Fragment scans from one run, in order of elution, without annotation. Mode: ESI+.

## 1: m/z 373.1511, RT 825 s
strong (>30%): 268.996 357.065
medium (5-30%): 73.048 227.054 266.997 267.993 355.069
weak (<5%): 75.046 202.108 252.971 283.052 341.046 345.229

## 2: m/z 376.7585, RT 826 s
strong (>30%): 193.139 376.758
medium (5-30%): 102.091 123.117 171.104 202.108 284.193 302.197 345.239 369.245
weak (<5%): 145.048 162.084 168.137 206.155 228.126 234.179 324.217 345.263

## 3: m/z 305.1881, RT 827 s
strong (>30%): 192.102 305.188
medium (5-30%): 123.115 143.096 146.097 189.131 202.105 259.116 259.129 259.196
weak (<5%): 112.112 145.046 184.137 203.112 217.150 241.121 245.143 259.081

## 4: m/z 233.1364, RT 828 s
strong (>30%): 233.135
medium (5-30%): 75.027 128.950 140.986 141.956 171.966 186.994 215.124
weak (<5%): 129.075 143.006 144.957 146.973 157.097 158.972 187.029 191.914 192.008 215.031

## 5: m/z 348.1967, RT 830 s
strong (>30%): 120.057 123.117 143.094 202.105 245.150 302.181 324.206
medium (5-30%): 81.071 145.053 151.078 162.075 184.134 189.132 190.134 216.120 227.131 258.062 302.028

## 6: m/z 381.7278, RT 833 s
strong (>30%): 145.051 202.105 216.121 245.142 310.184 360.161
medium (5-30%): 123.118 143.095 159.064 190.791 203.120 217.123 250.156 284.183 285.189 322.679 346.144 347.159

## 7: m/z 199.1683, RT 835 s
strong (>30%): 69.071 111.115 157.980
medium (5-30%): 111.041 153.057 153.095 157.062
weak (<5%): 123.004 153.126

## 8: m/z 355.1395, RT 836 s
strong (>30%): 154.074 266.991 267.007 299.132 355.138
medium (5-30%): 73.049 155.077 184.098 202.099 267.051 298.116
weak (<5%): 123.114 212.079 230.072 309.052

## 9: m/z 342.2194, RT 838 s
strong (>30%): 123.115 143.092 202.107 284.183
medium (5-30%): 145.048 172.132 190.124 227.136 243.149 245.150 256.821 257.158 258.164 271.180 285.185 301.158 324.190 324.216

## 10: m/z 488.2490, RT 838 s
strong (>30%): 274.130 488.244
medium (5-30%): 216.122 300.051 396.046
weak (<5%): 123.116 202.105 217.065 242.139 247.138 257.054 286.146 300.164 304.995 354.133 414.064 442.087 470.316

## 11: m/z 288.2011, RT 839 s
strong (>30%): 288.201
medium (5-30%): 130.065 131.065 175.118 247.142
weak (<5%): 132.076 156.103 161.095 195.072 202.105 227.140 239.156 247.154 260.127 270.111 270.238 271.168 285.184

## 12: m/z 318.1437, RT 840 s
strong (>30%): 156.089 300.136 318.143
medium (5-30%): 127.083 146.059 162.056 173.067 176.095 181.099 197.090 202.110 245.124 245.152 254.132 255.121 272.148 290.147
weak (<5%): 272.129

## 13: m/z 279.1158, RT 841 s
strong (>30%): 149.023 231.111
medium (5-30%): 205.083
weak (<5%): 175.090 203.116 221.150

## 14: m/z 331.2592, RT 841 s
strong (>30%): 331.256
medium (5-30%): 88.078 270.206 285.094
weak (<5%): 70.065 143.096 202.110 252.210 267.174 271.199 273.266 285.035 285.143 285.192 313.237 313.253 314.223 314.232

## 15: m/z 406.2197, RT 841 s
strong (>30%): 195.075 389.189 406.214
medium (5-30%): 89.063 107.022 133.086 151.048 177.116 206.079 272.047 342.060 342.085 345.149 348.081 360.125 374.204 389.172 389.216

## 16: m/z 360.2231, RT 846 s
strong (>30%): 123.117 143.095 202.105 203.114 260.174
medium (5-30%): 145.047 184.133 216.124 227.137 243.144 245.143 250.152 258.166 259.174 272.269 284.685 324.219 328.690

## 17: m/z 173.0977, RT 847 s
strong (>30%): 173.095
medium (5-30%): 75.026 84.960 127.023 128.951 145.117 155.073 155.109 157.068
weak (<5%): 109.104 115.114 123.110 127.088 129.067 137.099 145.060 145.099 156.180

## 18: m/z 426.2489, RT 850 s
strong (>30%): 89.061 123.112 144.080 202.107 216.121 225.130 243.142 327.194 369.243 426.255
medium (5-30%): 129.059 133.082 166.089 168.142 177.091 245.150 367.248 416.227

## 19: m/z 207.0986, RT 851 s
strong (>30%): 207.099
medium (5-30%): 149.046
weak (<5%): 113.066 128.949 147.052 149.061 149.132 161.064 171.066 189.064 189.097 189.163

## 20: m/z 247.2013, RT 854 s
strong (>30%): 202.149 219.149
medium (5-30%): 69.072 75.029 86.093 115.064 115.074 132.101 155.087 158.974 158.983 185.109 188.021 188.982 205.070 205.082 229.088 229.103

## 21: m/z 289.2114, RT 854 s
strong (>30%): 187.147 188.164 289.214
medium (5-30%): 86.097 215.143 253.144 271.208
weak (<5%): 58.067 123.120 143.122 197.119 202.103 202.120 203.116 248.007 253.187 271.158 271.197

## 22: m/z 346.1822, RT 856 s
strong (>30%): 346.180
medium (5-30%): 120.056 123.115 156.137 328.176
weak (<5%): 74.063 81.076 100.076 139.110 143.090 145.051 202.107 202.133 252.036 270.069 282.162 293.211 300.065

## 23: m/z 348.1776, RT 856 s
strong (>30%): 348.178
medium (5-30%): 122.053 123.116 136.060 143.091 145.046 202.104 227.139 245.146 267.152 285.185 302.185 330.175
weak (<5%): 155.105 172.002 284.179 298.185 320.161

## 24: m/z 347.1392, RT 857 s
strong (>30%): 123.117 189.125 202.104 211.065 227.140 284.684 301.087 302.123 329.174 329.202 347.140
medium (5-30%): 120.058 124.119 143.094 199.180 229.076 301.174 324.210

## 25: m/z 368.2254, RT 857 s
strong (>30%): 201.111 327.096 333.189
medium (5-30%): 202.107 245.137 283.112 289.165 299.118 327.129 350.232 351.195
weak (<5%): 143.093 145.049 195.117 242.160 253.025 345.100 345.118

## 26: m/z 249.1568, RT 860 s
strong (>30%): 207.081
medium (5-30%): 75.027 129.068 155.092 157.037 157.106 160.124 161.103 231.115 231.126
weak (<5%): 91.052 123.047 137.057 155.080 231.095

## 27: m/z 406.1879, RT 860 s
strong (>30%): 206.082 228.175 406.185
medium (5-30%): 162.064 202.108 205.052 224.086 224.097 227.175 308.142 388.179
weak (<5%): 161.059 360.149 388.158

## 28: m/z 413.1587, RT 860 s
strong (>30%): 227.170 326.123 327.099 331.093 349.108 367.116 367.138
medium (5-30%): 123.120 133.086 202.114 270.023 285.086 299.107 372.115 372.131 372.154 377.146 395.173

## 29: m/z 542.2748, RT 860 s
strong (>30%): 450.188 506.251
medium (5-30%): 393.120 394.132 421.187 449.179 449.205 477.219 524.252 524.269
weak (<5%): 227.178 316.066 395.190 450.256 463.187 463.204 468.218 478.242

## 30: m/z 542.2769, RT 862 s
strong (>30%): 450.188 506.252
medium (5-30%): 393.118 394.132 421.187 449.182 450.213 524.260
weak (<5%): 312.081 394.185 395.197 434.206 439.206 463.180 463.195 463.222 477.228 524.288

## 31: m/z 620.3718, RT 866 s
strong (>30%): 89.061 133.086 177.110 239.147
medium (5-30%): 87.043 95.051 111.043 134.087 155.071 195.121 199.100 243.127 244.128 270.140 287.152 327.201 455.244 459.262

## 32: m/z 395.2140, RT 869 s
strong (>30%): 123.118 143.094 201.111 202.106 216.122 245.141 250.153 377.222
medium (5-30%): 145.050 159.069 284.189 285.188 289.172 298.163 307.193 327.705 377.148 391.727

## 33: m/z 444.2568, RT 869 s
strong (>30%): 444.255
medium (5-30%): 216.122 230.137
weak (<5%): 123.115 143.088 159.064 173.078 214.127 227.163 228.178 266.171 298.204 327.108 398.182 400.163 403.114 426.213 426.231

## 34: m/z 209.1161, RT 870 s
strong (>30%): 111.045 163.030 163.109 181.120 191.104
medium (5-30%): 67.058 121.062 122.996 131.054 131.081 139.039 149.132 153.126 163.068 167.064 173.128 191.033 191.133

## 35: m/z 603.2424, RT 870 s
strong (>30%): 240.110 413.148 430.175 444.188 470.167 528.201 528.223 603.238
medium (5-30%): 183.092 200.115 213.053 258.116 298.147 324.147 373.183 387.171 567.357 585.250

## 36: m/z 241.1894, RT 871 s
strong (>30%): 153.126 207.138 224.162
medium (5-30%): 142.122 147.114 149.114 158.976 161.133 167.064 183.095 183.106 187.145 189.127 195.089 199.070 223.111 223.128 223.153

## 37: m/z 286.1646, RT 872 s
strong (>30%): 123.117 227.176 228.176 286.165
medium (5-30%): 86.062 143.093 168.136 197.133 200.181 202.109 224.168 226.052 245.124 284.189
weak (<5%): 198.132 226.872 240.159 241.180

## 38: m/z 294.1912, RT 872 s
strong (>30%): 215.126 259.155
medium (5-30%): 277.165 294.188
weak (<5%): 125.099 158.971 188.011 202.105 248.176 276.192

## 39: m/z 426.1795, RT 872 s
strong (>30%): 196.118 426.181
medium (5-30%): 149.099 165.086 216.134 276.070
weak (<5%): 271.171 324.221

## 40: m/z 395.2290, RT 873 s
strong (>30%): 201.110
medium (5-30%): 202.114 216.119 245.135 285.182 289.158 289.174 333.208 349.240 377.217
weak (<5%): 123.118 145.047 151.113 157.085 202.101 245.162 333.190 385.242

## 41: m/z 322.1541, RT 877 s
strong (>30%): 322.153
medium (5-30%): 158.973 188.012 188.984 202.106 234.020 304.154
weak (<5%): 123.117 160.987 175.976 184.130 190.026 192.007 212.124 218.996 234.049 304.001 305.161

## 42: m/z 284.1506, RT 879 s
strong (>30%): 152.107
medium (5-30%): 165.896 238.151 268.000
weak (<5%): 96.041 96.049 109.099 123.119 130.056 170.121 196.092 202.103 210.928 243.037 266.132 267.165

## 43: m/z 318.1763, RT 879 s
strong (>30%): 272.070
medium (5-30%): 75.026 81.071 123.114 143.090 202.104 216.114 226.030 227.035 228.041 257.123 272.038 272.205 300.131 300.154 300.198 303.043 318.172

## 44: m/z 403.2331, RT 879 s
strong (>30%): 403.228
medium (5-30%): 159.065 211.126 212.133 213.082 231.027 267.168 284.173 285.180 285.194 302.194 303.196 357.104 385.170 385.231 385.269
weak (<5%): 259.153 294.205

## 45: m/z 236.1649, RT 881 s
strong (>30%): 120.081 190.085 236.168
medium (5-30%): 162.089 194.098 195.089 218.197
weak (<5%): 116.961 148.970 166.083 177.992 178.165 180.112 180.127 190.114 195.106 213.102 218.211

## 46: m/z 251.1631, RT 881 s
strong (>30%): 139.038 193.123 233.133 251.161
medium (5-30%): 75.027 121.034 129.071 157.096 175.106 177.058 177.121 187.144 205.022 209.074 215.139
weak (<5%): 149.020 149.031 195.100

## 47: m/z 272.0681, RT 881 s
strong (>30%): 140.107 200.052 227.037 231.035
medium (5-30%): 225.022 228.037 228.071 254.101 272.065
weak (<5%): 255.152

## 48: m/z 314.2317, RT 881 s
strong (>30%): 314.230
medium (5-30%): 286.153
weak (<5%): 58.067 123.111 135.072 135.082 140.140 146.054 164.099 173.129 202.106 216.129 227.027 248.142 250.112 268.047 279.114 296.083

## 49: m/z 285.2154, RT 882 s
strong (>30%): 285.218
medium (5-30%): 70.067 188.164 227.036 227.164
weak (<5%): 81.072 86.058 123.118 125.096 145.047 183.146 183.157 197.112 197.144 202.096 202.105 249.134 267.133

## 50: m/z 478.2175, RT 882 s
strong (>30%): 120.056 478.221
medium (5-30%): 123.115 146.073
weak (<5%): 133.083 145.049 159.059 196.126 202.111 202.132 202.144 460.268

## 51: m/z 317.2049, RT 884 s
strong (>30%): 130.065 140.105 189.129 202.108 271.260 299.156 300.170
medium (5-30%): 143.093 145.047 184.132 227.134 243.157 245.151 271.167 272.143 272.157 281.097 299.242

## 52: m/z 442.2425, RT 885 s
strong (>30%): 216.121 442.240
medium (5-30%): 123.115 228.123
weak (<5%): 156.103 159.063 176.090 228.145 242.138 254.149

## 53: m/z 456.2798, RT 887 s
strong (>30%): 201.111 289.163 421.241
medium (5-30%): 183.094 245.137 333.189 438.237 439.234 439.267
weak (<5%): 133.084 314.060 315.182 349.709 368.154 415.176 415.203 438.293 456.285

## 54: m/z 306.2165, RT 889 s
strong (>30%): 202.101 219.177 288.190 306.212
medium (5-30%): 123.111 143.088 143.095 145.041 145.051 202.119 218.180 235.143 245.154 247.028 253.153 253.175 261.157 265.035

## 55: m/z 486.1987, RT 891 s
strong (>30%): 256.139 411.165 486.197
medium (5-30%): 139.084 149.094 157.095 181.106 199.117 213.056 225.107 228.143 239.115 324.136 444.185
weak (<5%): 165.091 214.123 261.063 383.167

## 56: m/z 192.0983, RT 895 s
strong (>30%): 192.099
medium (5-30%): 102.942 130.947 133.066 134.070 145.962 146.972 174.095 174.100
weak (<5%): 72.936 116.959 122.070 134.076 146.004 170.045 174.107

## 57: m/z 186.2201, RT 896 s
strong (>30%): 57.074 71.087 85.103 99.118 113.136 169.197 186.224
medium (5-30%): 169.122 169.139
weak (<5%): 83.088 122.083 133.098

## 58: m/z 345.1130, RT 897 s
strong (>30%): 299.105 345.112
medium (5-30%): 202.103 291.192 317.130 327.223
weak (<5%): 81.073 123.118 143.091 145.049 202.119 227.144 237.149 283.041 284.176 299.140 309.207 327.194

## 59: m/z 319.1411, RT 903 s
strong (>30%): 273.133 319.143
medium (5-30%): 145.047 160.046 173.012 188.046 202.106 220.131 227.141 245.144 261.164 301.127 301.210
weak (<5%): 217.074 233.166 273.039 283.172 301.152

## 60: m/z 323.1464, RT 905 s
strong (>30%): 123.116 145.049 188.985 202.108 210.068 227.141 235.170 263.137 277.140 284.182 289.120 302.197 305.122 305.164
medium (5-30%): 160.987 202.123 228.125 277.183

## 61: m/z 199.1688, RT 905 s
strong (>30%): 111.116
medium (5-30%): 69.073 89.058 111.043 130.004 139.079 141.042 153.095 153.130 181.085
weak (<5%): 55.065 71.053 113.985 157.067 171.042

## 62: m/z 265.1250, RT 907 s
strong (>30%): 175.110 205.066 217.140 219.154 245.172 247.117
medium (5-30%): 105.035 129.033 145.070 145.101 149.023 171.084 179.050 201.077 247.104 247.138 247.173 247.188

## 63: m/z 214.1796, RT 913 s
strong (>30%): 140.998 158.024 173.010 196.136
medium (5-30%): 84.958 97.063 124.110 146.954 152.105 156.034 168.136 173.021 178.129 186.093 196.089 196.170
weak (<5%): 72.079 173.073

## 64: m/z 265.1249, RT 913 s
strong (>30%): 175.111 217.139 219.156 245.170 247.117 265.122
medium (5-30%): 91.053 105.033 145.102 179.053 187.099 205.066 205.077 219.086 223.043 229.108 230.154 247.189

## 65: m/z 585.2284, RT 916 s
strong (>30%): 240.108 355.169 413.150 470.160
medium (5-30%): 195.081 213.063 280.141 303.124 310.137 314.152 327.192 355.198 395.171 470.144 510.193 510.201 510.221 567.273

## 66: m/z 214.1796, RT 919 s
strong (>30%): 141.000 158.025 173.013
medium (5-30%): 77.040 83.051 98.977 127.020 168.141 172.998 178.137 196.137 196.189
weak (<5%): 179.183

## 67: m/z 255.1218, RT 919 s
strong (>30%): 219.102 237.110 255.119
medium (5-30%): 101.024 127.039 149.096 163.067 167.103 191.102 191.150 195.099 199.049 199.070 209.115 219.139 237.139 237.173
weak (<5%): 209.136

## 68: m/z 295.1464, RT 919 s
strong (>30%): 295.146
medium (5-30%): 120.080 249.153 267.149
weak (<5%): 81.073 151.115 165.117 202.100 202.114 221.118 222.126 222.139 250.129 259.177 277.088 277.144 277.156 277.187

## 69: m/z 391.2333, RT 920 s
strong (>30%): 149.022 215.128 259.152 303.178 391.238
medium (5-30%): 159.060 167.032 197.119 202.103 202.115 250.152 279.157 285.161 285.181 347.209 358.071 373.174 373.189

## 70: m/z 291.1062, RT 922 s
strong (>30%): 159.065
medium (5-30%): 99.047
weak (<5%): 115.042 145.052 149.102 157.074 202.116 206.036 245.150 254.873 273.181 273.218 274.175

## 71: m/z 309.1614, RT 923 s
strong (>30%): 263.080 291.074
medium (5-30%): 159.069 221.155
weak (<5%): 160.069 202.108 281.086 291.190 291.206

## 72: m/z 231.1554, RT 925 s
strong (>30%): 213.165
medium (5-30%): 167.160 195.156
weak (<5%): 129.053 137.096 143.957 150.135 168.145 171.103 173.013 173.117 185.174 214.150

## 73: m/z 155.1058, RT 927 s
strong (>30%): 95.087 109.100 137.097 155.105
medium (5-30%): 67.057 80.994 81.072 85.067 98.983 113.968 119.084 127.030 137.058 137.130
weak (<5%): 99.044 113.939 125.966 127.013

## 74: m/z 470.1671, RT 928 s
strong (>30%): 215.126 240.107 435.253 470.168
medium (5-30%): 149.094 212.108 213.057 223.082 241.097 259.155 303.175 347.214 391.234 453.256
weak (<5%): 165.088 199.074 212.122 283.170

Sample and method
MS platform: TripleTOF 5600
Method: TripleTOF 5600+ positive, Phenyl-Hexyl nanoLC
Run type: pooled QC
Data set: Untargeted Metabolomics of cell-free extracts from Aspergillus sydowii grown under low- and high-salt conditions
